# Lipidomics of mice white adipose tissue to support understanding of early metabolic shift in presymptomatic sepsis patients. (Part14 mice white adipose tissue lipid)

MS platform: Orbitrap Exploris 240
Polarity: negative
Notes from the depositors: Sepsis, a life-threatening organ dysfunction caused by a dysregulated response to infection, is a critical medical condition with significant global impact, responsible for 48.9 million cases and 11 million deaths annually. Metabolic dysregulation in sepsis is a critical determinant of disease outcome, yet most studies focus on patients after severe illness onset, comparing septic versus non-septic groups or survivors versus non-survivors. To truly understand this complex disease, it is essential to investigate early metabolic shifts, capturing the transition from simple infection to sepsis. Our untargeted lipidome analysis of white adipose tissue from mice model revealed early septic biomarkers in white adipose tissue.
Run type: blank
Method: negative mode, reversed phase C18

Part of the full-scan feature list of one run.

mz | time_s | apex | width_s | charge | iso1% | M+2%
908.208 | 543 | 2.5e5 | 8 | 1 | 80 | 46
1198.029 | 543 | 1.9e5 | 13 | - | - | -
221.889 | 544 | 1.6e5 | 127 | - | - | -
821.154 | 544 | 1.5e5 | 9 | - | - | -
221.842 | 545 | 4.5e5 | 130 | - | - | -
1199.030 | 545 | 1.3e5 | 13 | 1 | 91 | -
1197.032 | 545 | 1.2e5 | 14 | - | - | -
201.802 | 545 | 1.1e5 | 73 | - | - | -
502.138 | 546 | 1.6e5 | 130 | - | - | -
256.955 | 547 | 2.9e5 | 137 | - | - | -
257.819 | 547 | 1.8e5 | 75 | - | - | -
953.121 | 547 | 1.9e5 | 11 | 1 | 91 | 85
255.822 | 548 | 1.8e5 | 126 | - | - | -
219.892 | 548 | 1.7e5 | 79 | - | - | -
261.892 | 549 | 2.3e5 | 77 | - | - | -
219.845 | 549 | 6.8e5 | 132 | - | - | -
1048.013 | 553 | 1.3e5 | 9 | 1 | 76 | -
209.834 | 561 | 2.3e5 | 127 | - | - | -
1257.996 | 565 | 1.1e5 | 12 | - | - | -
1085.129 | 568 | 5.4e5 | 10 | 1 | 95 | 98
203.087 | 569 | 3.7e5 | 10 | - | - | -
994.108 | 569 | 2.1e5 | 11 | - | - | -
985.081 | 569 | 1.5e5 | 10 | - | - | -
958.078 | 569 | 1.4e5 | 15 | 1 | 75 | -
504.135 | 569 | 1.1e5 | 130 | - | - | -
1009.122 | 569 | 6.3e5 | 12 | - | - | -
977.102 | 569 | 2.9e5 | 10 | - | - | -
995.109 | 569 | 2.4e5 | 11 | - | - | -
934.215 | 569 | 2.2e5 | 8 | - | - | -
1023.091 | 569 | 1.2e5 | 10 | 1 | 71 | -
203.074 | 569 | 1.2e5 | 11 | - | - | -
975.263 | 569 | 1.0e5 | 8 | - | - | -
1002.089 | 570 | 2.5e5 | 11 | - | - | -
948.180 | 570 | 1.8e5 | 11 | 1 | 70 | -
1011.120 | 570 | 1.6e5 | 12 | - | - | -
907.207 | 571 | 7.4e5 | 8 | 1 | 83 | 79
933.215 | 571 | 2.8e5 | 8 | - | - | -
994.183 | 571 | 2.2e5 | 8 | 1 | 76 | 80
1020.093 | 571 | 1.7e5 | 10 | 1 | 95 | -
863.163 | 571 | 1.4e5 | 8 | 1 | 72 | 64
986.082 | 571 | 1.1e5 | 9 | 1 | 85 | -
727.107 | 572 | 8.1e5 | 8 | 1 | 64 | 54
1021.199 | 572 | 8.0e5 | 10 | 1 | 86 | 79
977.171 | 572 | 7.5e5 | 12 | 1 | 86 | 70
943.184 | 572 | 6.8e5 | 9 | 1 | 84 | 104
990.165 | 572 | 6.3e5 | 9 | 1 | 81 | 63
921.150 | 572 | 3.3e5 | 9 | - | - | -
922.151 | 572 | 3.3e5 | 7 | 1 | 69 | 52
1034.066 | 572 | 3.0e5 | 12 | 1 | 66 | -
1032.071 | 572 | 2.3e5 | 10 | - | - | -
1022.092 | 572 | 2.0e5 | 6 | - | - | -
935.211 | 572 | 2.0e5 | 8 | 1 | 63 | 41
895.154 | 572 | 1.9e5 | 10 | - | - | -
969.115 | 572 | 1.8e5 | 11 | - | - | -
889.196 | 572 | 1.8e5 | 6 | 1 | 65 | 60
1030.112 | 572 | 1.7e5 | 8 | 1 | 83 | -
953.123 | 572 | 1.1e5 | 9 | - | - | -
967.198 | 572 | 1.1e5 | 8 | - | - | -
1005.134 | 572 | 1.1e5 | 9 | - | - | -
1004.217 | 572 | 1.1e5 | 8 | - | - | -
971.200 | 572 | 4.6e5 | 8 | 1 | 86 | 51
1010.121 | 572 | 3.4e5 | 13 | - | - | -
993.113 | 572 | 1.3e5 | 10 | - | - | -
1004.133 | 572 | 1.1e5 | 4 | - | - | -
239.903 | 572 | 1.0e5 | 132 | - | - | -
875.144 | 573 | 2.4e5 | 8 | 1 | 89 | 79
461.116 | 573 | 1.4e5 | 14 | - | - | -
1005.218 | 573 | 1.2e5 | 8 | - | - | -
1012.120 | 573 | 1.0e5 | 13 | - | - | -
893.153 | 574 | 2.6e5 | 10 | - | - | -
1071.113 | 574 | 2.4e5 | 10 | - | - | -
968.113 | 574 | 2.2e5 | 12 | - | - | -
801.126 | 574 | 1.2e5 | 8 | 1 | 63 | -
982.042 | 574 | 1.2e5 | 10 | - | - | -
896.154 | 574 | 1.1e5 | 11 | 1 | 71 | -
1080.144 | 574 | 1.8e5 | 9 | 1 | 81 | 69
1026.158 | 574 | 1.8e5 | 12 | 1 | 97 | 67
1039.111 | 574 | 1.1e5 | 11 | - | - | -
1072.109 | 575 | 2.8e5 | 9 | 1 | 75 | 66
1070.114 | 576 | 2.6e5 | 9 | - | - | -
984.038 | 576 | 1.0e5 | 8 | - | - | -
1025.156 | 578 | 1.5e5 | 12 | - | - | -
1013.087 | 584 | 1.2e5 | 9 | - | - | -
1257.996 | 584 | 2.2e5 | 9 | 1 | 80 | 68
1014.088 | 584 | 1.3e5 | 9 | 1 | 101 | 57
1043.121 | 584 | 1.2e5 | 18 | 1 | 76 | -
1089.126 | 584 | 1.2e5 | 12 | 1 | 45 | -
1030.093 | 585 | 2.1e5 | 13 | 1 | 92 | -
1255.998 | 585 | 1.3e5 | 10 | 1 | 118 | -
1247.967 | 585 | 1.1e5 | 9 | 1 | 98 | 80
1032.090 | 586 | 3.0e5 | 14 | 1 | 66 | -
1068.071 | 586 | 1.1e5 | 12 | - | - | -
1040.121 | 588 | 2.7e5 | 14 | - | - | -
1042.121 | 588 | 2.0e5 | 17 | - | - | -
977.152 | 588 | 3.5e5 | 9 | 1 | 85 | 73
1057.044 | 588 | 3.5e5 | 10 | - | - | -
976.019 | 588 | 2.7e5 | 9 | 1 | 75 | -
1053.008 | 588 | 1.6e5 | 10 | - | - | -
1066.071 | 588 | 1.1e5 | 13 | 1 | 69 | -
1063.065 | 589 | 1.3e5 | 9 | 1 | 99 | 54
986.046 | 590 | 8.2e5 | 9 | 1 | 76 | 104
963.120 | 590 | 4.7e5 | 8 | 1 | 80 | 71
982.047 | 590 | 4.5e5 | 8 | 1 | 84 | 97
978.017 | 590 | 4.1e5 | 8 | 1 | 70 | 64
997.078 | 590 | 3.1e5 | 9 | - | - | -
1041.123 | 590 | 2.1e5 | 14 | - | - | -
992.069 | 590 | 1.6e5 | 9 | 1 | 94 | 110
1071.095 | 590 | 1.2e5 | 8 | - | - | -
1037.983 | 590 | 9.7e5 | 10 | 1 | 68 | 75
1058.042 | 590 | 4.3e5 | 10 | 1 | 65 | 48
1056.043 | 590 | 4.2e5 | 9 | - | - | -
1037.121 | 590 | 3.0e5 | 10 | 1 | 95 | 85
1035.985 | 591 | 5.9e5 | 10 | 1 | 87 | -
985.042 | 591 | 3.0e5 | 9 | - | - | -
1062.063 | 591 | 1.9e5 | 9 | - | - | -
981.013 | 591 | 1.6e5 | 8 | - | - | -
1020.020 | 591 | 1.1e5 | 9 | - | - | -
263.889 | 592 | 1.5e5 | 127 | - | - | -
808.102 | 592 | 1.2e5 | 8 | - | - | -
966.109 | 593 | 2.7e5 | 12 | 1 | 75 | 81
1071.167 | 593 | 2.3e5 | 9 | 1 | 96 | 93
956.072 | 593 | 1.6e5 | 9 | 1 | 75 | -
958.071 | 595 | 2.2e5 | 11 | 1 | 54 | -
1198.029 | 595 | 1.2e5 | 9 | - | - | -
1085.122 | 601 | 3.0e5 | 11 | - | - | -
1019.181 | 603 | 2.9e5 | 8 | 1 | 92 | 109
984.206 | 603 | 1.2e5 | 10 | 1 | 96 | 54
1046.201 | 603 | 1.2e5 | 9 | 1 | 97 | 77
1022.182 | 604 | 2.4e5 | 10 | 1 | 66 | -
1053.168 | 604 | 2.0e5 | 14 | 1 | 89 | 76
1097.198 | 604 | 1.9e5 | 12 | 1 | 98 | 83
744.139 | 604 | 1.4e5 | 9 | 1 | 72 | 39
983.205 | 604 | 1.2e5 | 11 | - | - | -
205.840 | 605 | 7.1e5 | 127 | - | - | -
1074.092 | 605 | 6.9e5 | 13 | 1 | 66 | 45
207.837 | 605 | 6.5e5 | 128 | - | - | -
215.868 | 605 | 6.3e5 | 46 | - | - | -
1072.095 | 605 | 5.5e5 | 13 | 1 | 100 | -
1082.121 | 605 | 5.2e5 | 10 | 1 | 99 | 81
225.897 | 605 | 4.4e5 | 4 | - | - | -
217.866 | 605 | 4.4e5 | 48 | - | - | -
239.949 | 605 | 4.3e5 | 3 | - | - | -
229.920 | 605 | 4.1e5 | 26 | - | - | -
221.025 | 605 | 2.4e5 | 132 | - | - | -
231.917 | 605 | 2.3e5 | 52 | - | - | -
1086.123 | 605 | 2.2e5 | 11 | - | - | -
303.939 | 605 | 2.0e5 | 51 | - | - | -
352.853 | 605 | 1.8e5 | 5 | - | - | -
231.931 | 605 | 1.7e5 | 3 | - | - | -
996.095 | 605 | 1.7e5 | 11 | 1 | 79 | 92
313.968 | 605 | 1.7e5 | 29 | - | - | -
241.946 | 605 | 1.3e5 | 3 | - | - | -
420.841 | 605 | 1.3e5 | 16 | - | - | -
227.894 | 605 | 1.2e5 | 3 | - | - | -
1006.121 | 605 | 1.1e5 | 7 | - | - | -
512.166 | 605 | 1.1e5 | 126 | 1 | 31 | 29
361.889 | 605 | 1.1e5 | 3 | - | - | -
482.811 | 605 | 1.1e5 | 6 | - | - | -
275.824 | 605 | 1.1e5 | 14 | - | - | -
349.945 | 605 | 1.0e5 | 30 | - | - | -
1037.119 | 606 | 1.9e5 | 9 | - | - | -
210.950 | 607 | 3.3e5 | 136 | - | - | -
1028.187 | 607 | 1.3e5 | 3 | - | - | -
305.936 | 607 | 1.3e5 | 50 | - | - | -
1138.063 | 608 | 5.3e5 | 10 | 1 | 75 | 65
1007.167 | 608 | 3.8e5 | 9 | 1 | 89 | 74
1100.089 | 608 | 3.2e5 | 9 | 1 | 87 | 107
1126.035 | 608 | 2.9e5 | 10 | 1 | 95 | -
1036.119 | 608 | 1.7e5 | 9 | - | - | -
1038.117 | 608 | 1.6e5 | 9 | 1 | 67 | -
1001.172 | 608 | 1.6e5 | 8 | 1 | 82 | -
893.155 | 609 | 7.3e5 | 12 | 1 | 84 | 74
875.145 | 609 | 5.6e5 | 9 | 1 | 82 | 68
1136.065 | 609 | 4.0e5 | 9 | 1 | 94 | -
1091.060 | 609 | 3.6e5 | 9 | - | - | -
1090.059 | 609 | 3.2e5 | 9 | - | - | -
1030.189 | 609 | 1.3e5 | 7 | 1 | 54 | 34
1127.164 | 609 | 1.1e5 | 8 | 1 | 109 | 95
1128.034 | 609 | 5.0e5 | 9 | 1 | 89 | 80
1092.058 | 609 | 4.7e5 | 10 | 1 | 89 | 72
1003.170 | 609 | 1.8e5 | 8 | 1 | 67 | 48
1029.192 | 609 | 1.2e5 | 5 | - | - | -
1196.031 | 617 | 3.6e5 | 9 | 1 | 101 | -
953.122 | 617 | 2.1e5 | 11 | - | - | -
955.121 | 617 | 1.8e5 | 12 | - | - | -
1063.135 | 617 | 1.1e5 | 10 | 1 | 68 | -
1198.029 | 617 | 5.6e5 | 9 | 1 | 76 | 63
1188.000 | 617 | 2.2e5 | 9 | 1 | 90 | 89
1186.002 | 617 | 1.5e5 | 7 | 1 | 86 | -
1206.061 | 617 | 1.4e5 | 10 | 1 | 100 | -
1202.026 | 618 | 1.5e5 | 9 | - | - | -
1209.062 | 618 | 1.3e5 | 8 | 1 | 77 | 50
956.121 | 619 | 1.1e5 | 10 | - | - | -
918.051 | 620 | 5.1e5 | 6 | 1 | 66 | 56
916.053 | 620 | 3.9e5 | 5 | 1 | 74 | -
928.079 | 621 | 9.2e5 | 6 | 1 | 67 | 52
926.081 | 621 | 7.8e5 | 6 | 1 | 80 | -
917.185 | 621 | 4.3e5 | 8 | 1 | 90 | 69
976.018 | 621 | 1.7e5 | 6 | - | - | -
988.046 | 622 | 7.9e5 | 5 | 1 | 78 | 55
1006.124 | 622 | 5.6e5 | 7 | 1 | 84 | 72
936.110 | 622 | 4.7e5 | 6 | 1 | 77 | 79
978.016 | 622 | 2.7e5 | 6 | 1 | 77 | 68
922.080 | 622 | 2.6e5 | 6 | - | - | -
977.019 | 622 | 1.8e5 | 4 | - | - | -
986.047 | 622 | 6.9e5 | 6 | 1 | 71 | -
996.092 | 622 | 6.5e5 | 6 | 1 | 94 | 99
924.077 | 622 | 3.4e5 | 6 | 1 | 75 | -
977.162 | 622 | 2.9e5 | 7 | 1 | 72 | 76
934.106 | 622 | 1.7e5 | 5 | - | - | -
981.161 | 622 | 1.2e5 | 3 | - | - | -
1150.120 | 622 | 1.2e5 | 4 | - | - | -
946.138 | 622 | 1.1e5 | 5 | - | - | -
903.152 | 623 | 3.2e5 | 5 | 1 | 77 | -
923.079 | 623 | 3.2e5 | 5 | - | - | -
932.106 | 623 | 1.9e5 | 7 | - | - | -
1009.120 | 624 | 2.4e5 | 6 | 1 | 79 | -
1087.126 | 624 | 6.8e5 | 9 | 1 | 68 | 42
1085.127 | 624 | 6.3e5 | 10 | - | - | -
1165.121 | 624 | 4.6e5 | 16 | - | - | -
894.156 | 624 | 2.1e5 | 4 | - | - | -
463.113 | 624 | 1.1e5 | 4 | - | - | -
968.190 | 625 | 3.0e5 | 8 | - | - | -
905.151 | 625 | 2.3e5 | 9 | 1 | 76 | -
943.184 | 625 | 1.9e5 | 6 | 1 | 89 | -
907.207 | 626 | 1.1e6 | 8 | - | - | -
909.206 | 626 | 8.4e5 | 8 | - | - | -
1167.120 | 626 | 4.7e5 | 17 | - | - | -
461.116 | 626 | 3.3e5 | 10 | - | - | -
1103.118 | 626 | 3.1e5 | 18 | - | - | -
434.872 | 626 | 2.2e5 | 10 | - | - | -
1011.202 | 626 | 1.9e5 | 10 | 1 | 80 | -
1182.128 | 626 | 1.7e5 | 6 | - | - | -
946.184 | 626 | 1.6e5 | 5 | - | - | -
576.863 | 626 | 1.5e5 | 5 | - | - | -
970.200 | 626 | 1.4e5 | 9 | 1 | 88 | 76
1068.220 | 626 | 1.4e5 | 4 | - | - | -
378.858 | 626 | 1.2e5 | 4 | - | - | -
1086.128 | 626 | 6.6e5 | 8 | - | - | -
966.195 | 626 | 4.9e5 | 10 | - | - | -
1130.112 | 626 | 3.0e5 | 19 | - | - | -
789.144 | 626 | 2.8e5 | 8 | - | - | -
790.144 | 626 | 2.6e5 | 7 | 1 | 70 | -
502.859 | 626 | 2.3e5 | 15 | - | - | -
507.121 | 626 | 2.1e5 | 11 | - | - | -
895.154 | 626 | 1.8e5 | 8 | - | - | -
1142.085 | 627 | 7.9e5 | 21 | - | - | -
728.107 | 627 | 2.7e5 | 9 | - | - | -
730.177 | 627 | 2.5e5 | 5 | - | - | -
729.106 | 627 | 2.4e5 | 9 | - | - | -
1132.120 | 627 | 2.0e5 | 18 | - | - | -
1123.175 | 627 | 1.7e5 | 12 | - | - | -
321.904 | 627 | 1.6e5 | 3 | - | - | -
908.207 | 628 | 8.8e5 | 8 | - | - | -
910.206 | 628 | 4.4e5 | 6 | 1 | 68 | -
298.047 | 628 | 3.6e5 | 8 | - | - | -
1129.177 | 628 | 3.0e5 | 12 | - | - | -
1069.144 | 628 | 2.7e5 | 11 | 1 | 99 | -
969.189 | 628 | 2.4e5 | 5 | - | - | -
1082.169 | 628 | 2.0e5 | 8 | - | - | -
1044.173 | 628 | 2.0e5 | 5 | - | - | -
889.195 | 628 | 1.9e5 | 7 | 1 | 80 | -
945.182 | 628 | 1.8e5 | 8 | - | - | -
1193.159 | 628 | 1.7e5 | 8 | 1 | 113 | -
935.110 | 628 | 1.4e5 | 16 | - | - | -
1093.240 | 628 | 9.7e5 | 12 | - | - | -
1054.247 | 628 | 8.4e5 | 10 | - | - | -
1166.122 | 628 | 5.9e5 | 15 | - | - | -
820.156 | 628 | 5.4e5 | 7 | 1 | 38 | -
1026.394 | 628 | 3.3e5 | 7 | - | - | -
201.071 | 628 | 3.1e5 | 10 | - | - | -
1048.239 | 628 | 3.0e5 | 10 | - | - | -
1168.117 | 628 | 2.7e5 | 17 | 1 | 57 | -
1079.172 | 628 | 2.6e5 | 9 | - | - | -
729.177 | 628 | 2.0e5 | 12 | - | - | -
1147.196 | 628 | 1.7e5 | 5 | - | - | -
1108.170 | 628 | 1.6e5 | 10 | 1 | 95 | -
1115.220 | 628 | 1.6e5 | 14 | - | - | -
727.107 | 629 | 4.1e5 | 8 | - | - | -
1026.108 | 629 | 3.2e5 | 8 | - | - | -
1131.116 | 629 | 2.9e5 | 17 | - | - | -
1139.231 | 629 | 2.3e5 | 15 | - | - | -
803.196 | 629 | 2.2e5 | 10 | - | - | -
1094.241 | 630 | 1.1e6 | 12 | - | - | -
241.056 | 630 | 1.0e6 | 10 | - | - | -
1121.136 | 630 | 3.6e5 | 16 | - | - | -
1071.144 | 630 | 3.4e5 | 10 | 1 | 75 | -
1174.151 | 630 | 2.7e5 | 11 | 1 | 99 | -
1102.116 | 630 | 2.7e5 | 20 | - | - | -
1183.127 | 630 | 2.2e5 | 14 | 1 | 107 | 74
953.126 | 630 | 2.0e5 | 10 | - | - | -
1141.226 | 630 | 1.9e5 | 14 | - | - | -
1163.203 | 630 | 1.8e5 | 16 | - | - | -
876.146 | 630 | 1.7e5 | 9 | - | - | -
1043.176 | 630 | 1.4e5 | 12 | - | - | -
256.817 | 630 | 1.1e5 | 8 | - | - | -
224.027 | 630 | 1.1e6 | 9 | - | - | -
1143.085 | 630 | 5.9e5 | 21 | 1 | 109 | 72
1050.251 | 630 | 4.9e5 | 6 | - | - | -
203.074 | 630 | 3.7e5 | 11 | - | - | -
1080.172 | 630 | 2.5e5 | 10 | 1 | 104 | -
638.833 | 630 | 2.2e5 | 18 | - | - | -
227.494 | 630 | 2.1e5 | 10 | - | - | -
1069.216 | 630 | 1.9e5 | 13 | - | - | -
1145.197 | 630 | 1.7e5 | 8 | - | - | -
248.900 | 630 | 1.7e5 | 18 | - | - | -
706.820 | 630 | 1.6e5 | 8 | - | - | -
1129.113 | 631 | 4.7e5 | 18 | - | - | -
1140.082 | 631 | 4.6e5 | 25 | - | - | -
1055.246 | 631 | 4.6e5 | 8 | 1 | 46 | -
316.075 | 631 | 3.1e5 | 8 | - | - | -
1133.125 | 631 | 2.6e5 | 12 | - | - | -
1112.102 | 631 | 2.6e5 | 18 | - | - | -
299.044 | 631 | 2.1e5 | 11 | - | - | -
1061.230 | 631 | 1.9e5 | 10 | - | - | -
1110.178 | 631 | 1.8e5 | 7 | - | - | -
804.196 | 631 | 1.6e5 | 13 | - | - | -
321.904 | 631 | 1.4e5 | 67 | - | - | -
225.025 | 631 | 8.2e5 | 10 | - | - | -
570.846 | 631 | 2.4e5 | 21 | - | - | -
954.124 | 631 | 2.1e5 | 25 | - | - | -
952.144 | 631 | 1.8e5 | 6 | - | - | -
1137.245 | 631 | 1.7e5 | 8 | 1 | 93 | -
1128.110 | 632 | 2.1e5 | 10 | - | - | -
372.901 | 633 | 2.7e5 | 295 | - | - | -
1177.152 | 633 | 2.3e5 | 7 | - | - | -
576.863 | 633 | 1.5e5 | 8 | - | - | -
641.107 | 633 | 1.4e5 | 6 | - | - | -
1164.202 | 633 | 1.3e5 | 6 | - | - | -
1120.136 | 633 | 7.1e5 | 18 | - | - | -
1026.171 | 633 | 5.0e5 | 7 | - | - | -
1028.170 | 633 | 3.0e5 | 8 | 1 | 66 | -
596.101 | 633 | 2.9e5 | 7 | 1 | 57 | -
1028.144 | 633 | 2.4e5 | 3 | - | - | -
1192.156 | 633 | 2.0e5 | 7 | - | - | -
955.122 | 633 | 1.9e5 | 7 | - | - | -
1137.144 | 633 | 1.4e5 | 10 | 1 | 100 | -
1160.148 | 633 | 1.1e5 | 12 | - | - | -
1100.213 | 634 | 8.3e5 | 16 | 1 | 48 | 13
595.100 | 634 | 4.1e5 | 9 | - | - | -
1164.122 | 634 | 3.8e5 | 17 | - | - | -
1113.148 | 634 | 3.0e5 | 16 | - | - | -
1140.226 | 634 | 2.0e5 | 16 | - | - | -
1070.217 | 635 | 1.3e5 | 5 | - | - | -
1142.222 | 635 | 1.0e5 | 5 | - | - | -
1141.086 | 635 | 4.4e5 | 21 | - | - | -
1146.198 | 635 | 1.2e5 | 5 | - | - | -
1208.168 | 636 | 1.2e5 | 6 | - | - | -
1159.149 | 636 | 1.1e5 | 7 | - | - | -
1150.120 | 637 | 1.1e5 | 10 | - | - | -
989.046 | 637 | 1.1e5 | 9 | 1 | 89 | -
998.088 | 638 | 1.3e5 | 9 | 1 | 75 | 51
1148.077 | 638 | 1.1e5 | 5 | - | - | -
877.142 | 639 | 1.7e5 | 12 | - | - | -
996.088 | 639 | 1.3e5 | 9 | - | - | -
1067.091 | 639 | 1.0e5 | 8 | - | - | -
895.154 | 639 | 4.1e5 | 11 | 1 | 56 | -
1011.201 | 639 | 1.8e5 | 11 | 1 | 95 | -
875.145 | 640 | 2.0e5 | 12 | - | - | -
965.195 | 641 | 4.9e5 | 12 | - | - | -
876.145 | 641 | 1.9e5 | 11 | - | - | -
966.195 | 642 | 4.9e5 | 12 | 1 | 85 | -
1147.086 | 642 | 2.0e5 | 24 | - | - | -
969.192 | 642 | 1.6e5 | 11 | - | - | -
1128.038 | 642 | 1.4e5 | 11 | 1 | 86 | 70
893.155 | 643 | 5.1e5 | 11 | 1 | 88 | -
1136.064 | 643 | 3.1e5 | 9 | 1 | 94 | -
803.105 | 643 | 1.7e5 | 11 | 1 | 78 | 71
1126.041 | 643 | 1.1e5 | 9 | 1 | 90 | -
1138.063 | 643 | 3.8e5 | 10 | 1 | 87 | -
210.950 | 644 | 3.4e5 | 153 | - | - | -
352.853 | 644 | 2.8e5 | 3 | - | - | -
221.025 | 644 | 2.3e5 | 155 | - | - | -
1148.090 | 644 | 1.9e5 | 9 | 1 | 64 | -
988.046 | 654 | 3.8e5 | 10 | 1 | 72 | 59
978.017 | 654 | 1.9e5 | 9 | 1 | 68 | 55
977.152 | 654 | 1.2e5 | 9 | 1 | 70 | 69
977.020 | 654 | 1.1e5 | 9 | - | - | -
1028.068 | 654 | 1.1e5 | 9 | 1 | 64 | -
986.048 | 655 | 3.2e5 | 10 | 1 | 75 | -
996.077 | 655 | 1.3e5 | 10 | 1 | 82 | 102
976.020 | 656 | 1.2e5 | 10 | - | - | -
953.121 | 657 | 1.8e5 | 13 | 1 | 91 | 88
1071.167 | 661 | 1.7e5 | 13 | 1 | 104 | 103
1152.024 | 662 | 1.1e5 | 11 | 1 | 86 | 68
1188.001 | 670 | 1.3e5 | 26 | 1 | 77 | -
1025.161 | 670 | 7.4e5 | 12 | 1 | 97 | 96
1198.029 | 671 | 3.4e5 | 13 | 1 | 76 | 65
1196.031 | 672 | 2.3e5 | 11 | 1 | 105 | -
1072.169 | 678 | 1.5e5 | 11 | - | - | -
1073.167 | 680 | 1.8e5 | 11 | 1 | 55 | 40
1071.171 | 680 | 1.5e5 | 11 | - | - | -
1006.105 | 682 | 2.1e5 | 11 | 1 | 83 | 70
1002.100 | 682 | 1.9e5 | 11 | 1 | 69 | 57
949.157 | 683 | 1.5e5 | 12 | - | - | -
978.017 | 684 | 8.7e5 | 11 | 1 | 71 | 71
976.019 | 684 | 6.2e5 | 11 | 1 | 70 | -
1010.128 | 684 | 2.4e5 | 9 | 1 | 81 | 93
861.184 | 684 | 1.3e5 | 9 | 1 | 78 | 79
1011.053 | 684 | 1.0e5 | 9 | 1 | 46 | -
